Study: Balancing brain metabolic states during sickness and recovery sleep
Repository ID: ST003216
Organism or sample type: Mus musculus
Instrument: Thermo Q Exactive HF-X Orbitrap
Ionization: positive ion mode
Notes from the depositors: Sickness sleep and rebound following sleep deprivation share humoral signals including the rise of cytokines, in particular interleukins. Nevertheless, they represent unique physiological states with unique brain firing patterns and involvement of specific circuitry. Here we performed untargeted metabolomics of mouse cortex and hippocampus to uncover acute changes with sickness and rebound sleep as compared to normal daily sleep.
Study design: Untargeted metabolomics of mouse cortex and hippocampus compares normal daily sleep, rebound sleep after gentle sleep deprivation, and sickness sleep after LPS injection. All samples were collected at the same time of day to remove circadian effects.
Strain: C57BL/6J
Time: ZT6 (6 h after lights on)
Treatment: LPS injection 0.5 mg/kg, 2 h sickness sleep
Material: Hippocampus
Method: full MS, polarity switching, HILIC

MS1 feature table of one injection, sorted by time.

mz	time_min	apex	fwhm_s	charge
109.076	3.31	7.9e5	7	-
150.066	3.31	6.7e5	4	-
246.170	3.31	6.4e5	13	-
203.103	3.31	6.3e5	4	-
146.081	3.31	6.2e5	4	-
209.103	3.31	6.1e5	4	-
87.055	3.31	6.1e5	4	-
204.124	3.31	5.8e5	4	-
102.066	3.31	5.6e5	4	-
139.087	3.31	5.5e5	8	-
187.097	3.31	4.4e5	8	-
129.066	3.31	3.8e5	6	-
246.134	3.31	3.0e5	7	-
167.082	3.31	2.8e5	7	-
363.145	3.33	3.1e5	10	-
99.044	3.37	2.9e5	18	-
113.034	3.39	1.2e6	10	-
437.165	3.39	2.6e5	19	-
313.175	3.40	4.0e5	99	-
111.080	3.40	3.0e5	30	-
150.112	3.44	9.7e5	15	-
212.089	3.44	3.8e5	34	-
85.076	3.46	1.4e6	4	-
172.206	3.46	4.9e5	16	-
368.424	3.46	2.9e5	16	-
212.098	3.48	1.1e6	4	-
135.101	3.50	3.2e6	31	-
144.065	3.55	4.1e5	30	-
162.076	3.57	7.7e5	21	-
180.032	3.59	4.3e5	11	-
396.081	3.59	3.5e5	15	-
268.104	3.61	4.2e6	6	-
98.071	3.65	1.2e6	4	-
140.082	3.65	5.9e5	4	-
110.071	3.65	4.2e5	4	-
253.128	3.65	4.0e5	12	-
112.050	3.65	3.6e5	10	-
134.117	3.65	3.4e5	17	-
212.101	3.67	4.6e5	38	-
282.073	3.68	2.8e5	62	-
132.065	3.74	4.4e5	16	-
194.084	3.78	4.4e6	12	-
98.071	3.82	2.0e6	5	-
85.076	3.82	1.9e6	3	-
112.087	3.82	1.6e6	5	-
110.071	3.82	1.3e6	5	-
122.071	3.82	1.1e6	5	-
97.076	3.82	7.4e5	5	-
239.139	3.84	4.2e6	71	-
212.089	3.85	4.6e5	51	-
111.080	3.85	3.2e5	11	-
241.058	3.85	2.6e5	14	-
67.025	3.87	1.1e6	6	-
125.071	3.91	4.0e6	9	-
141.066	3.91	2.7e6	16	1
139.050	3.91	1.0e6	15	-
114.055	3.91	7.1e5	25	-
213.095	3.91	3.5e5	60	-
269.101	3.93	3.1e6	6	-
419.131	3.93	1.0e6	14	-
268.141	3.97	1.3e6	8	-
136.075	3.97	3.2e5	8	-
212.121	3.97	2.7e5	19	-
104.070	3.99	5.3e6	7	-
85.076	3.99	3.5e6	5	-
98.071	3.99	2.5e6	5	-
99.055	3.99	1.5e6	5	-
84.056	3.99	1.1e6	5	-
140.082	3.99	8.4e5	5	-
103.087	3.99	7.0e5	7	-
73.076	3.99	6.0e5	5	-
81.045	3.99	5.7e5	7	-
101.035	3.99	4.7e5	5	-
95.060	3.99	4.6e5	19	-
119.081	3.99	4.6e5	7	-
268.119	3.99	4.1e5	19	-
84.081	3.99	3.7e5	6	-
401.120	3.99	3.5e5	16	-
126.066	3.99	3.3e5	9	-
268.095	4.00	2.8e6	11	-
268.067	4.00	1.9e6	7	-
112.087	4.00	1.4e6	3	-
268.092	4.00	1.3e6	11	-
110.071	4.00	1.2e6	3	-
122.071	4.00	7.8e5	6	-
97.076	4.00	7.5e5	4	-
136.087	4.00	5.0e5	7	-
136.048	4.00	4.3e5	9	-
67.275	4.00	3.9e5	8	-
149.082	4.00	3.9e5	10	-
115.087	4.00	3.3e5	7	-
152.082	4.00	2.8e5	9	-
125.071	4.02	3.9e6	6	-
114.066	4.02	3.5e6	11	-
268.117	4.02	6.6e5	19	-
136.058	4.02	5.8e5	7	-
489.397	4.02	4.4e5	100	-
134.045	4.02	3.3e5	205	-
218.110	4.02	3.1e5	107	-
479.191	4.04	5.0e6	18	1
136.074	4.04	6.0e5	6	-
127.075	4.04	4.2e5	72	-
136.057	4.04	4.2e5	7	-
461.181	4.04	4.1e5	17	-
212.119	4.04	3.7e5	41	-
269.384	4.04	3.5e5	11	-
371.081	4.04	3.3e5	19	-
266.832	4.04	3.1e5	11	-
543.186	4.04	3.1e5	10	-
383.217	4.04	2.9e5	113	-
67.025	4.06	4.4e6	11	-
67.025	4.06	3.5e6	17	-
203.183	4.06	1.3e6	25	-
294.100	4.06	1.3e6	15	1
390.088	4.06	1.2e6	20	1
272.096	4.06	6.5e5	11	2
293.104	4.06	3.1e5	12	-
194.084	4.08	4.8e6	45	-
137.059	4.08	1.3e6	16	-
119.035	4.08	7.2e5	17	-
67.276	4.08	4.8e5	16	-
67.276	4.08	3.8e5	10	-
125.096	4.08	3.7e5	79	-
280.162	4.08	3.4e5	122	-
389.091	4.08	3.0e5	21	-
290.086	4.08	2.6e5	11	-
268.112	4.10	3.0e6	18	1
268.069	4.10	2.2e6	12	1
372.077	4.10	1.1e6	21	1
268.122	4.10	4.8e5	16	-
111.080	4.10	2.9e5	9	-
104.070	4.12	5.4e6	6	-
268.110	4.12	2.4e6	9	1
136.065	4.12	6.4e5	10	-
268.080	4.12	5.7e5	21	-
268.087	4.12	4.8e5	15	-
136.048	4.14	5.0e5	11	-
85.076	4.15	2.2e6	6	-
98.071	4.15	1.3e6	5	-
140.082	4.15	7.9e5	5	-
110.071	4.15	7.6e5	6	-
112.087	4.15	7.4e5	5	-
172.206	4.15	6.9e5	16	-
103.086	4.15	6.4e5	6	-
268.072	4.15	6.2e5	5	-
97.076	4.15	6.1e5	5	-
102.066	4.15	4.0e5	8	-
332.331	4.17	6.7e5	43	-
135.101	4.19	3.0e6	30	-
137.081	4.19	2.1e6	5	-
191.085	4.19	4.0e5	213	-
289.248	4.21	2.8e5	9	-
212.090	4.23	4.8e5	41	-
328.256	4.23	3.0e5	24	-
212.071	4.23	2.8e5	17	-
125.071	4.25	4.5e6	11	-
184.170	4.25	2.9e5	11	-
85.076	4.27	1.2e6	6	-
258.170	4.29	2.0e6	10	1
276.180	4.29	3.1e5	14	-
135.102	4.30	3.0e6	11	-
268.097	4.30	6.1e5	7	-
114.069	4.30	4.1e5	10	-
213.095	4.30	3.0e5	32	-
154.107	4.34	4.8e6	6	-
317.099	4.34	4.6e6	14	1
83.049	4.34	1.6e6	6	-
212.102	4.34	4.1e5	5	-
115.063	4.34	3.9e5	15	-
212.121	4.34	3.0e5	23	-
85.076	4.36	1.1e6	5	-
199.036	4.36	6.5e5	15	-
376.232	4.38	4.3e5	14	-
210.114	4.42	6.0e5	9	-
412.163	4.42	5.9e5	19	-
340.177	4.42	3.6e5	10	-
254.140	4.44	3.8e6	11	-
237.114	4.44	2.3e6	12	1
253.144	4.44	8.9e5	12	-
212.099	4.44	6.2e5	16	-
201.093	4.44	3.4e5	10	-
111.080	4.44	2.7e5	43	-
236.117	4.46	4.7e5	14	-
259.096	4.46	4.4e5	11	-
137.094	4.47	9.1e5	7	-
137.067	4.47	9.0e5	6	-
219.103	4.47	3.2e5	11	-
113.071	4.49	5.2e6	5	-
97.076	4.49	4.8e6	5	-
110.071	4.49	4.2e6	5	-
84.056	4.49	3.9e6	5	-
122.071	4.49	3.9e6	5	-
179.093	4.49	3.8e6	7	-
160.097	4.49	3.4e6	7	-
136.087	4.49	2.9e6	6	-
151.098	4.49	2.9e6	6	-
152.082	4.49	2.8e6	6	-
128.082	4.49	2.3e6	7	-
103.087	4.49	2.2e6	8	-
163.098	4.49	2.0e6	7	-
